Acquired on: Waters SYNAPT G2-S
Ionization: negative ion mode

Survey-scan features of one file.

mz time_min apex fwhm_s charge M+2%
501.319 8.47 6.8e3 5 - -
499.305 8.48 2.6e4 6 1 -
265.148 8.52 1.9e5 5 1 3
389.269 8.52 1.9e4 5 1 -
595.287 8.55 1.5e4 5 1 -
387.253 8.55 5.2e3 4 - -
257.175 8.55 4.7e3 4 - -
619.287 8.57 1.2e5 4 1 -
315.118 8.57 5.5e3 6 1 -
687.274 8.57 4.8e3 4 1 -
471.310 8.59 1.1e5 5 1 -
539.298 8.59 1.5e4 5 1 -
267.113 8.60 9.3e3 4 - -
297.153 8.63 7.7e4 10 1 5
643.287 8.65 4.9e3 6 1 -
487.342 8.65 4.6e3 5 - -
391.285 8.67 1.9e5 6 1 3
374.244 8.67 7.3e4 4 1 -
459.272 8.67 2.1e4 6 1 -
471.347 8.67 1.3e4 3 - -
595.287 8.67 1.1e4 5 1 -
395.310 8.67 6.0e3 4 - -
619.287 8.68 1.3e5 5 1 -
321.210 8.68 1.3e4 5 1 -
389.269 8.70 2.1e4 4 1 -
485.289 8.70 7.7e3 5 1 -
457.256 8.70 5.5e3 4 - -
485.326 8.70 5.5e3 5 - -
116.929 8.72 1.0e4 106 - -
309.174 8.77 2.2e4 5 1 -
345.171 8.77 1.6e4 17 1 6
621.299 8.77 9.6e3 12 - -
571.287 8.77 9.3e3 6 - -
333.207 8.77 4.4e3 5 - -
277.184 8.79 9.2e5 17 1 3
577.356 8.79 1.7e4 10 1 18
417.101 8.79 5.0e3 12 1 -
389.269 8.82 1.1e4 5 1 -
507.271 8.82 7.4e3 5 1 -
473.326 8.82 6.4e3 5 1 -
485.326 8.83 8.4e3 5 1 -
386.236 8.85 1.2e4 5 1 -
555.271 8.87 4.3e4 5 1 5
279.163 8.87 8.6e3 7 1 -
483.310 8.88 1.7e4 4 1 -
410.236 8.88 6.4e3 5 1 -
353.200 8.90 1.6e4 5 1 -
531.272 8.90 6.3e3 5 1 -
507.271 8.92 2.2e4 4 1 -
275.168 8.92 1.4e4 15 1 5
621.303 8.92 8.4e3 6 1 9
571.287 8.94 8.6e4 5 1 5
597.303 8.94 1.2e4 7 1 -
645.324 8.94 6.9e3 5 1 -
311.168 8.95 2.8e5 7 1 3
457.331 8.95 4.0e4 4 - -
389.269 8.95 1.4e4 6 1 -
742.536 8.95 9.7e3 35 1 -
804.573 8.95 8.1e3 51 1 24
313.238 8.95 7.9e3 5 - -
520.266 8.95 6.2e3 5 - -
471.311 8.97 2.5e4 5 1 -
498.262 8.97 1.5e4 8 1 -
397.226 8.97 1.4e4 5 - -
544.267 8.97 1.3e4 5 1 -
830.588 9.00 9.4e3 51 - -
441.252 9.03 6.7e3 4 - -
557.287 9.03 5.1e3 5 1 -
568.266 9.05 3.2e4 5 1 -
483.272 9.05 2.1e4 5 1 23
854.588 9.05 6.9e3 51 1 -
597.303 9.08 2.0e4 6 1 -
469.295 9.08 1.5e4 4 - -
544.267 9.08 1.2e4 4 1 -
843.411 9.08 9.5e3 16 1 14
520.267 9.08 5.4e3 5 1 -
362.237 9.10 3.6e4 4 1 6
395.310 9.14 5.8e5 4 1 3
421.226 9.14 1.5e5 5 1 6
463.297 9.14 2.3e4 5 - -
825.401 9.14 1.0e4 25 1 -
498.262 9.18 4.9e4 4 1 -
524.277 9.18 2.7e4 10 1 -
771.390 9.18 6.5e3 38 1 14
598.187 9.18 5.6e3 6 - -
483.272 9.20 9.1e4 5 1 4
293.179 9.20 4.2e4 6 1 4
279.195 9.22 2.0e4 4 - -
359.187 9.22 5.4e3 7 1 -
291.200 9.25 5.6e5 16 1 3
388.252 9.25 1.5e4 5 - -
463.297 9.25 9.9e3 4 - -
570.283 9.25 7.9e3 5 - -
395.310 9.27 6.5e5 4 1 3
605.388 9.27 8.0e3 8 1 10
709.497 9.27 6.6e3 4 - -
391.284 9.29 1.1e6 4 1 2
491.210 9.29 3.6e4 3 - -
389.268 9.29 3.0e4 4 1 -
459.272 9.29 1.1e4 6 1 -
705.473 9.29 9.5e3 5 1 -
492.345 9.29 4.8e3 35 1 -
531.202 9.29 4.7e3 6 - -
325.184 9.30 1.4e5 10 1 5
498.261 9.30 3.7e4 4 1 -
512.297 9.30 5.5e3 4 - -
452.277 9.30 5.1e3 4 - -
713.350 9.32 1.1e4 23 1 -
450.261 9.32 8.7e3 5 - -
455.316 9.34 3.7e4 5 - -
509.287 9.34 1.9e4 7 1 6
769.375 9.34 1.2e4 25 1 -
685.353 9.34 6.7e3 23 1 -
739.365 9.34 5.8e3 32 1 -
809.403 9.37 6.5e3 34 - -
538.313 9.37 5.1e3 5 - -
753.381 9.38 8.4e4 15 1 10
524.278 9.40 2.9e4 7 - -
496.267 9.42 1.0e4 6 1 -
337.205 9.42 7.9e3 5 1 -
683.340 9.43 2.1e4 18 1 -
701.350 9.43 1.3e4 26 1 -
522.283 9.45 4.4e4 5 1 -
450.262 9.49 1.7e4 4 1 -
408.252 9.49 5.1e3 4 - -
697.355 9.50 1.1e5 16 1 7
715.365 9.50 1.3e4 23 1 9
807.391 9.52 2.4e4 25 1 -
538.314 9.52 1.6e4 5 1 7
307.194 9.52 7.6e3 7 1 -
381.231 9.52 5.9e3 6 1 -
524.277 9.57 2.4e5 5 1 -
624.202 9.57 3.1e4 5 1 -
751.365 9.57 2.2e4 18 1 -
821.407 9.57 1.5e4 26 1 16
327.232 9.57 8.2e3 6 - -
592.265 9.57 7.9e3 5 1 -
476.277 9.60 6.9e4 4 1 -
576.202 9.60 1.4e4 4 - -
471.310 9.60 6.4e3 4 - -
612.329 9.60 6.3e3 3 - -
279.233 9.60 6.0e3 6 1 -
500.278 9.62 4.0e5 4 1 4
600.202 9.62 7.9e4 4 1 9
522.283 9.62 2.9e4 6 1 -
303.233 9.62 2.1e4 4 1 -
765.381 9.62 1.2e4 30 1 19
568.265 9.62 9.1e3 4 1 -
636.260 9.63 6.1e3 5 - -
849.438 9.63 4.6e3 33 1 19
339.200 9.65 7.4e4 9 1 5
455.316 9.65 4.5e4 4 1 -
564.330 9.65 4.4e4 4 1 -
588.329 9.65 2.8e4 4 1 -
723.371 9.65 2.4e4 27 1 26
504.309 9.65 2.2e4 4 1 -
528.309 9.65 1.5e4 4 1 -
793.412 9.65 8.8e3 26 1 25
660.258 9.65 4.6e3 4 - -
524.277 9.69 2.3e5 5 1 -
599.319 9.69 1.6e5 10 1 5
624.202 9.69 3.9e4 5 1 -
303.200 9.69 7.7e3 16 1 -
592.265 9.69 6.9e3 3 - -
572.298 9.69 4.6e3 6 - -
305.215 9.70 3.3e5 22 1 4
500.278 9.73 3.8e5 4 1 4
600.202 9.73 7.8e4 4 1 9
612.329 9.73 1.3e4 5 1 10
568.264 9.73 8.3e3 5 - -
552.308 9.73 6.0e3 5 - -
476.278 9.75 1.2e5 5 1 -
576.202 9.75 2.5e4 5 1 -
303.233 9.75 8.2e3 5 - -
526.293 9.77 3.5e4 4 1 -
390.268 9.77 1.4e4 7 1 -
626.218 9.77 6.8e3 4 - -
588.330 9.78 5.0e4 4 1 6
528.308 9.78 3.0e4 4 1 6
660.259 9.78 6.6e3 4 1 -
749.386 9.78 5.9e3 29 1 -
564.330 9.80 1.2e5 4 1 6
504.309 9.80 7.0e4 4 1 -
636.259 9.80 1.3e4 4 1 -
455.316 9.80 1.1e4 4 1 -
824.545 9.80 7.8e3 4 1 -
295.228 9.83 5.8e4 6 1 2
277.217 9.85 5.0e3 4 - -
953.537 9.87 4.7e3 34 - -
526.293 9.89 3.1e4 5 1 -
626.218 9.89 6.3e3 5 - -
502.293 9.91 1.4e4 5 1 -
319.229 9.91 8.2e3 5 - -
511.303 9.93 1.1e4 8 1 -
614.343 9.93 6.4e3 7 - -
293.211 9.93 5.2e3 9 1 -
739.401 9.93 4.5e3 24 1 12
452.278 9.95 5.8e4 4 - -
552.202 9.95 1.4e4 4 - -
455.316 9.95 8.2e3 4 - -
